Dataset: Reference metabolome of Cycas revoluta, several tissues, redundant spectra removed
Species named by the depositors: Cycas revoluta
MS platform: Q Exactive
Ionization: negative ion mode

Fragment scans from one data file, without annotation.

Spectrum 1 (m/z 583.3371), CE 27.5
major (33-100%): 61.9883 | moderate (8-33%): 281.2487 / 282.2524 / 283.2554 | minor (0-8%): 59.0140 / 78.9592 / 80.9653 / 284.2574 / 508.3328 / 509.3344

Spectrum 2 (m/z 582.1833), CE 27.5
major (33-100%): 61.9884 | minor (0-8%): 59.0139 / 329.1375 / 330.1428

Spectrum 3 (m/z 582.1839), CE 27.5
major (33-100%): 61.9884 | minor (0-8%): 59.0139

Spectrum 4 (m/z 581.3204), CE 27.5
major (33-100%): 61.9883 | moderate (8-33%): 271.2280 / 279.2331 / 280.2367 / 281.2401 | minor (0-8%): 59.0138 / 80.9652 / 82.9612 / 282.2423 / 507.3167

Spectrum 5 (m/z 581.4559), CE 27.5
major (33-100%): 279.2331 / 581.4562

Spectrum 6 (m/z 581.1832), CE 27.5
major (33-100%): 78.9590 / 115.9206 / 179.8921 / 196.8950 / 581.1832 | moderate (8-33%): 116.9287 / 152.9957 / 171.0061 / 180.9003 / 236.9266

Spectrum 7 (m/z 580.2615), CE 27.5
major (33-100%): 61.9883 | minor (0-8%): 59.0138

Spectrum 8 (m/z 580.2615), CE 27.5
major (33-100%): 61.9884 | minor (0-8%): 59.0140 / 119.0498 / 151.0038 / 253.0922 / 271.0615 / 272.0648 / 283.1914 / 284.1943 / 520.3932

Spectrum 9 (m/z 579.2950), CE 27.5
major (33-100%): 55.9454 / 61.9882 / 125.0344 / 174.0171 / 494.2829

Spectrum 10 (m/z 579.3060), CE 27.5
major (33-100%): 61.9883 | moderate (8-33%): 80.9651 / 82.9610 / 277.2175 / 278.2212 / 279.2229 | minor (0-8%): 59.0139 / 94.9809 / 227.0038 / 280.2264

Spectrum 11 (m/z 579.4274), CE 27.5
major (33-100%): 271.2282 | moderate (8-33%): 80.9651 / 280.2366 | minor (0-8%): 94.9809 / 164.9863 / 209.1186 / 225.0076 / 225.2223 / 279.2327 / 505.3134

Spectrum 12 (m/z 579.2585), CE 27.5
major (33-100%): 61.9883 / 174.0171 | moderate (8-33%): 59.0139 / 317.8713 / 482.2854 / 526.5606 / 579.2600

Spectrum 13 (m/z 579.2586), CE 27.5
major (33-100%): 61.9885 / 174.0168 / 177.0188 / 579.2538 | moderate (8-33%): 54.0227 / 58.0652 / 75.0087 / 90.8690 / 161.0025

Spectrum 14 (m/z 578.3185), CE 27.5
major (33-100%): 61.9883 | minor (0-8%): 279.2318 / 280.2366 / 281.2397

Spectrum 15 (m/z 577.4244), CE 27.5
major (33-100%): 277.2174 / 577.4247 | minor (0-8%): 59.0140 / 278.2202

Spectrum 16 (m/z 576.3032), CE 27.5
major (33-100%): 61.9883 | minor (0-8%): 59.0138 / 277.2164 / 278.2206 / 279.2240

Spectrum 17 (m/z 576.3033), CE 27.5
major (33-100%): 61.9884 | minor (0-8%): 277.2180 / 278.2205 / 279.2241

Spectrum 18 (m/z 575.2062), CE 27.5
major (33-100%): 59.0139 / 61.9884 / 149.0608 / 209.0818 | moderate (8-33%): 87.9378 / 159.8473 / 166.0634 / 181.0870 / 271.0640 / 509.2168

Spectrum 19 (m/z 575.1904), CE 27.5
major (33-100%): 92.1008 / 149.0246 / 329.1396 | moderate (8-33%): 59.0139 / 171.2179 / 175.8316 / 227.0224 / 321.3091 / 403.3888 / 575.1954

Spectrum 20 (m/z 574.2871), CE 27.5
major (33-100%): 61.9884

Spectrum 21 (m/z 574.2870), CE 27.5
major (33-100%): 61.9884

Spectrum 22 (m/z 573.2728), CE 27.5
major (33-100%): 227.0828 / 241.0984 / 255.1141 / 269.1297 / 314.1277 / 573.2728 | moderate (8-33%): 226.1241 / 242.1062 / 259.1452 / 313.1199

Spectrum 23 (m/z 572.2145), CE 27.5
major (33-100%): 61.9883

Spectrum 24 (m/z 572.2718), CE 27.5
major (33-100%): 61.9883

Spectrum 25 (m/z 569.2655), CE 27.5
major (33-100%): 116.9286 | minor (0-8%): 99.9259 / 117.0194

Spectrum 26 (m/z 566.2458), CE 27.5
major (33-100%): 61.9883 | minor (0-8%): 59.0139 / 284.1132 / 328.1016 / 344.1069 / 403.1144 / 404.1184

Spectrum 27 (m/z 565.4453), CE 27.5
major (33-100%): 271.2282 | moderate (8-33%): 565.4454 | minor (0-8%): 225.2226 / 253.2184 / 269.2118 / 291.1945 / 293.2104 / 337.2003

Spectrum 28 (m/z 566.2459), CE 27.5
major (33-100%): 61.9883 | minor (0-8%): 59.0137 / 71.0138

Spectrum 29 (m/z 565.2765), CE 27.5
major (33-100%): 255.2332 / 483.2732 | moderate (8-33%): 78.9590 / 152.9959 | minor (0-8%): 59.0139 / 68.9292 / 92.1016 / 227.0307

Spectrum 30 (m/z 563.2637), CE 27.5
major (33-100%): 61.9884 | moderate (8-33%): 64.0301 / 67.9230 / 83.0801 / 92.1012 / 138.9883 / 154.8159 / 171.1031 / 316.2548 / 563.2610

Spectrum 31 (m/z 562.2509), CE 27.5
major (33-100%): 61.9883

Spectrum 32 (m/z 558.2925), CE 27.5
major (33-100%): 61.9883

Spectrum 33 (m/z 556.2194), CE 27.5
major (33-100%): 61.9883

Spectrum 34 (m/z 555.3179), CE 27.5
major (33-100%): 59.0138 / 211.1342 | moderate (8-33%): 209.1190 | minor (0-8%): 61.9885 / 62.8998 / 86.0225 / 189.1042 / 246.0032 / 300.3360 / 452.2613

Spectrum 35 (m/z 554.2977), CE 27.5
major (33-100%): 61.9883 | minor (0-8%): 78.9591

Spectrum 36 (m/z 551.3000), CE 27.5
major (33-100%): 92.1016 / 211.1344 / 307.1919 | moderate (8-33%): 59.0139 / 98.9831 / 119.8328 / 155.9864 / 218.9048 / 225.8548 / 256.2447

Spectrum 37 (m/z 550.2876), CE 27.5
major (33-100%): 61.9883 | minor (0-8%): 251.2011 / 252.2059 / 253.2081

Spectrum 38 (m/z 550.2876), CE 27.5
major (33-100%): 61.9883 | minor (0-8%): 252.2062

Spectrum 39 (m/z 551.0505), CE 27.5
major (33-100%): 116.9286 | moderate (8-33%): 99.9258 | minor (0-8%): 59.0139 / 73.0294 / 99.0086 / 117.0192 / 119.0502 / 271.0617

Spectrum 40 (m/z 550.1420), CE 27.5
major (33-100%): 61.9883 | minor (0-8%): 59.0139 / 119.0504 / 120.0539 / 163.0399 / 164.0437

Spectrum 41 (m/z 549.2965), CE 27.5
major (33-100%): 96.9601 | minor (0-8%): 78.9591 / 79.9573

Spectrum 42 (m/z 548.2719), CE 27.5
major (33-100%): 61.9883 | minor (0-8%): 249.1852 / 250.1890

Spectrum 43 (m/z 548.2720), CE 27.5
major (33-100%): 61.9883 | minor (0-8%): 250.1896

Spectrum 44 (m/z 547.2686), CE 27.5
major (33-100%): 59.0139 / 61.9885 | moderate (8-33%): 71.0298 / 75.0160 / 134.1073 / 256.2055 / 386.8669 / 453.8830

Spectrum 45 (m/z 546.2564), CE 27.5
major (33-100%): 61.9884

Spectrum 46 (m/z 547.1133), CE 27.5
major (33-100%): 116.9286 | moderate (8-33%): 99.9259 | minor (0-8%): 57.0345 / 59.0139 / 71.0138 / 73.0295 / 89.0244 / 99.0452 / 101.0245 / 117.0194

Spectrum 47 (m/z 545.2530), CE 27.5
major (33-100%): 51.9066 / 59.0137 / 105.0615 / 126.8728 / 152.9962 / 307.8021

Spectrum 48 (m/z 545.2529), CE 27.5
major (33-100%): 57.0062 / 61.9884 / 306.3007 / 313.1365 / 314.3782

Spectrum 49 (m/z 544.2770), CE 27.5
major (33-100%): 61.9884

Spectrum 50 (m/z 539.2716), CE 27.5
major (33-100%): 211.1342 / 509.2186 | moderate (8-33%): 59.0138 / 253.0930 / 325.1088 / 340.1323 / 341.1392 / 447.2250 / 521.2189 | minor (0-8%): 295.0987

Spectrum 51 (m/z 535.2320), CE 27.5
major (33-100%): 263.1664 / 535.2337 | moderate (8-33%): 59.0138 / 77.0212 / 151.0038 / 169.9427 / 216.9535 / 232.0490 / 271.0614 / 466.0697

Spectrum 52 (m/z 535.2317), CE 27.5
major (33-100%): 136.0168 / 151.0401 / 505.1861 / 517.1854 | moderate (8-33%): 151.0031 / 263.1656 / 269.0456 / 281.0453 / 284.0676 / 527.5859

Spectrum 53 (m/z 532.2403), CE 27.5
major (33-100%): 61.9883 | minor (0-8%): 75.0087 / 135.0303 / 174.0170 / 333.2076 / 347.2251 / 351.2179 / 403.2122 / 433.2254 / 451.2335

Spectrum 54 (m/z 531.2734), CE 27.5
major (33-100%): 59.0141 / 61.9883 / 149.0247 / 164.0470 / 164.9252 / 268.7215

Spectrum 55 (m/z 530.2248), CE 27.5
major (33-100%): 61.9883 | moderate (8-33%): 371.1887 | minor (0-8%): 75.0086 / 135.0298 / 305.2123 / 331.1917 / 345.2079 / 413.1970 / 431.2073 / 449.2180

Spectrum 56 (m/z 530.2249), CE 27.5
major (33-100%): 61.9883 | minor (0-8%): 142.9987 / 174.0172

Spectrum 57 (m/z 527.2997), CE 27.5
major (33-100%): 61.9883 / 145.0296 / 491.3019 | moderate (8-33%): 117.0345 / 119.0502 / 191.0353 / 271.2282 / 399.2540 / 417.2679 / 464.2747

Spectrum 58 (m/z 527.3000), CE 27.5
major (33-100%): 58.3636 / 61.4687 / 61.9883 / 62.8189 / 68.4994 / 70.6897 / 83.5931 / 255.2314 / 378.5924 / 487.3332

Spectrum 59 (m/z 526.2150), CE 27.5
major (33-100%): 61.9883 | minor (0-8%): 59.0138 / 211.1336 / 212.1385

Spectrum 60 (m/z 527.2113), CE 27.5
major (33-100%): 59.0138 / 141.0170 | minor (0-8%): 71.0138 / 92.1084 / 96.9603 / 96.9929 / 101.0241 / 407.1559 / 467.1823 / 467.3257

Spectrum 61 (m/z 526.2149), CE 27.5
major (33-100%): 61.9884 | minor (0-8%): 209.1176 / 210.1224

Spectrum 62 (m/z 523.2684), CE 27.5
major (33-100%): 78.3010 / 87.4285 / 100.2089 / 105.3429 / 107.6214 / 111.7634 / 251.2021 / 501.0045

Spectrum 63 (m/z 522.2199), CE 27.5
major (33-100%): 61.9883

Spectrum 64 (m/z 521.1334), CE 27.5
major (33-100%): 116.9285 | minor (0-8%): 59.0139 / 96.9599 / 99.9258 / 116.9726

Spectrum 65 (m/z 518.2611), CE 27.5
major (33-100%): 61.9883 | minor (0-8%): 59.0138

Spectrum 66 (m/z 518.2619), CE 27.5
major (33-100%): 61.9883 | minor (0-8%): 78.9592 / 152.9960

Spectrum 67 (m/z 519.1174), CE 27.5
major (33-100%): 116.9286 | minor (0-8%): 59.0139 / 71.0139 / 88.9882 / 89.0247 / 96.9601 / 99.9258 / 116.9724 / 117.0193

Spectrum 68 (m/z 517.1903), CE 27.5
major (33-100%): 99.9257 / 115.9208 / 116.9286 / 517.1898 | moderate (8-33%): 117.0346 / 119.0504 / 145.0297 | minor (0-8%): 121.0300 / 353.1470 / 499.1837

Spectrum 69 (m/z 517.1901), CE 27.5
major (33-100%): 99.9258 / 115.9209 / 116.9286 / 517.1907 | moderate (8-33%): 117.0348 / 119.0501 / 145.0294 | minor (0-8%): 147.0453 / 353.1413 / 499.1798

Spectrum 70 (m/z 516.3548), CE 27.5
major (33-100%): 61.9883

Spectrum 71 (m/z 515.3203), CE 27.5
major (33-100%): 63.9624 / 177.0955 | minor (0-8%): 64.9702 / 78.9973

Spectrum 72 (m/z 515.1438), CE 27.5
major (33-100%): 96.9601 | minor (0-8%): 78.9590 / 79.9573

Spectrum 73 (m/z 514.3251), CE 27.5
major (33-100%): 61.9883 | minor (0-8%): 454.3372

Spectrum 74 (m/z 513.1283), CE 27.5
major (33-100%): 96.9601 | minor (0-8%): 78.9590 / 79.9572

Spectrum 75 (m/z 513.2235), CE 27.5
major (33-100%): 78.9590 / 152.9959 | moderate (8-33%): 96.9697 / 431.2208 | minor (0-8%): 150.9800 / 171.0063

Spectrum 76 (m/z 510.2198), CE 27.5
major (33-100%): 61.9883

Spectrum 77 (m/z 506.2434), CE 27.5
major (33-100%): 61.9884 | minor (0-8%): 441.1966

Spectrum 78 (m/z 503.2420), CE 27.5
major (33-100%): 116.9286 | moderate (8-33%): 56.0797 / 62.9326 / 65.9875 / 104.8859 / 174.0171 / 334.0088 / 392.3286

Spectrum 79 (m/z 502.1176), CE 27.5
major (33-100%): 96.9600 | moderate (8-33%): 344.0248 | minor (0-8%): 61.9885 / 79.9574 / 143.0456 / 183.9931 / 199.9701 / 241.0133 / 298.0361 / 310.0365

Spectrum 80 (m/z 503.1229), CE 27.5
major (33-100%): 116.9286 | minor (0-8%): 59.0139 / 73.0295 / 99.9258 / 117.0194

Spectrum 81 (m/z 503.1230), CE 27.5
major (33-100%): 116.9286 | moderate (8-33%): 99.9258 | minor (0-8%): 59.0138 / 73.0294 / 117.0195

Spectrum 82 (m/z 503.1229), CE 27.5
major (33-100%): 116.9286 | minor (0-8%): 57.0346 / 59.0138 / 71.0139 / 89.0246 / 99.9258 / 101.0246 / 117.0193 / 164.0479 / 179.0712

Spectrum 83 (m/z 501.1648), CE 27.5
major (33-100%): 96.9601 | minor (0-8%): 59.0139 / 78.9590 / 79.9571 / 177.0665 / 191.0827 / 205.0622 / 219.0778 / 339.1198 / 501.1722

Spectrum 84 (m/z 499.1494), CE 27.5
major (33-100%): 96.9601 | minor (0-8%): 78.9590 / 79.9573 / 82.9542

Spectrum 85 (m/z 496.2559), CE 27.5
major (33-100%): 61.9883 / 117.0346 | moderate (8-33%): 161.0247 / 433.2623 | minor (0-8%): 78.9591 / 152.9958 / 271.2283 / 307.1805 / 393.2636 / 450.7254

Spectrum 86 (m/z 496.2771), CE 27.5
major (33-100%): 61.9883

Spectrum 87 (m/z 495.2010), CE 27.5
major (33-100%): 78.9591 / 152.9959 | moderate (8-33%): 59.0139 | minor (0-8%): 61.9885 / 65.9933 / 76.0386 / 318.1918

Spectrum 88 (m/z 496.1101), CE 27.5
major (33-100%): 61.9883

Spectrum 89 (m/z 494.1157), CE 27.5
major (33-100%): 61.9883 | minor (0-8%): 149.0606

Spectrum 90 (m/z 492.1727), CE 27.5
major (33-100%): 61.9883 | minor (0-8%): 59.0138

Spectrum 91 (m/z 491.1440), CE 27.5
major (33-100%): 96.9601 | minor (0-8%): 78.9590 / 79.9574

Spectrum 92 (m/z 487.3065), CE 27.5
major (33-100%): 487.3067 | minor (0-8%): 78.8770 / 164.8678 / 451.3299

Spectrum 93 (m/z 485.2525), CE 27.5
major (33-100%): 470.2290 / 485.2528 | moderate (8-33%): 121.0295 / 149.0245 / 176.0114 / 191.0351 | minor (0-8%): 150.0323 / 216.0047 / 291.1942 / 403.2484

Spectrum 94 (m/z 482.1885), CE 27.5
major (33-100%): 61.9883 | minor (0-8%): 59.0139 / 120.9971 / 183.1025

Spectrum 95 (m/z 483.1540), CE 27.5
major (33-100%): 96.9601 | minor (0-8%): 78.9591 / 79.9575

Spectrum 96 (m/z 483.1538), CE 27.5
major (33-100%): 96.9601 | minor (0-8%): 59.0139 / 78.9592 / 79.9573

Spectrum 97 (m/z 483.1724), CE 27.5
major (33-100%): 88.9880 | moderate (8-33%): 60.9931 | minor (0-8%): 89.0244 / 96.9601

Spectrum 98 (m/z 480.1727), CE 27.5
major (33-100%): 61.9883 | minor (0-8%): 59.0139 / 166.0638 / 167.0665 / 181.0878 / 182.0901

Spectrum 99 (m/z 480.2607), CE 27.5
major (33-100%): 61.9883 | minor (0-8%): 145.0295 / 417.2656

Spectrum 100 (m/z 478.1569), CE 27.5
major (33-100%): 61.9883 | minor (0-8%): 59.0139 / 71.0140 / 418.1721

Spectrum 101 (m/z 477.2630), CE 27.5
major (33-100%): 58.8023 / 61.9884 / 72.6500 / 78.1671 / 114.9170 / 154.3775

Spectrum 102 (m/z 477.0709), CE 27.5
major (33-100%): 116.9284 | moderate (8-33%): 59.0138 / 99.9258 / 315.0728 | minor (0-8%): 96.9603 / 108.0216 / 116.9723 / 152.0112 / 153.0194 / 237.0925

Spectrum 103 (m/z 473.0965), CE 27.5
major (33-100%): 96.9600 | minor (0-8%): 78.9590 / 79.9573

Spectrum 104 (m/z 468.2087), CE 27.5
major (33-100%): 61.9883 | minor (0-8%): 59.0138 / 101.0242 / 114.0562

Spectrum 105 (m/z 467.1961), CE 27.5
major (33-100%): 309.1024 | moderate (8-33%): 59.0138 / 265.0763 / 267.0918 / 295.0866 / 407.1758 | minor (0-8%): 162.8392 / 247.0667 / 253.0753 / 263.0606

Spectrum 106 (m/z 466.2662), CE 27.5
major (33-100%): 61.9883

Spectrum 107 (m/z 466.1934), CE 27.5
major (33-100%): 61.9884 | minor (0-8%): 59.0139

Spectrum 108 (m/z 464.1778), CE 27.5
major (33-100%): 61.9883 | minor (0-8%): 59.0138

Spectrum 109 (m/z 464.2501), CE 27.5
major (33-100%): 61.9883 | moderate (8-33%): 78.9590 / 152.9959 | minor (0-8%): 153.9994

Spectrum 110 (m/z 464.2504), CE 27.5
major (33-100%): 61.9884 | moderate (8-33%): 78.9590 / 152.9959 | minor (0-8%): 96.9699 / 153.9991

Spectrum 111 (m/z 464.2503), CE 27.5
major (33-100%): 61.9883 | minor (0-8%): 150.0320 / 165.0551

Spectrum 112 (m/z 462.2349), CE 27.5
major (33-100%): 61.9883 | minor (0-8%): 59.0138 / 78.9587 / 152.9964

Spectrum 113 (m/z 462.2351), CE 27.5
major (33-100%): 61.9883 | minor (0-8%): 152.9959

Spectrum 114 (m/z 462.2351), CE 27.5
major (33-100%): 61.9884

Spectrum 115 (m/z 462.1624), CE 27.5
major (33-100%): 61.9883 | minor (0-8%): 59.0138 / 75.0086

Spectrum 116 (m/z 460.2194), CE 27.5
major (33-100%): 61.9883 | minor (0-8%): 59.0138 / 411.1731

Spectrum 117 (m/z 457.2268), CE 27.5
major (33-100%): 115.9207 | moderate (8-33%): 100.9336 | minor (0-8%): 99.9258 / 116.9206 / 116.9284 / 132.9234 / 172.9547 / 283.2641 / 409.2062 / 457.2270

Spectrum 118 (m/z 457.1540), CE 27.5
major (33-100%): 116.9286 | moderate (8-33%): 78.9591 / 99.9258 / 115.9209 / 152.9959 / 413.1638 / 457.1539 | minor (0-8%): 72.9931 / 100.9338 / 353.1422
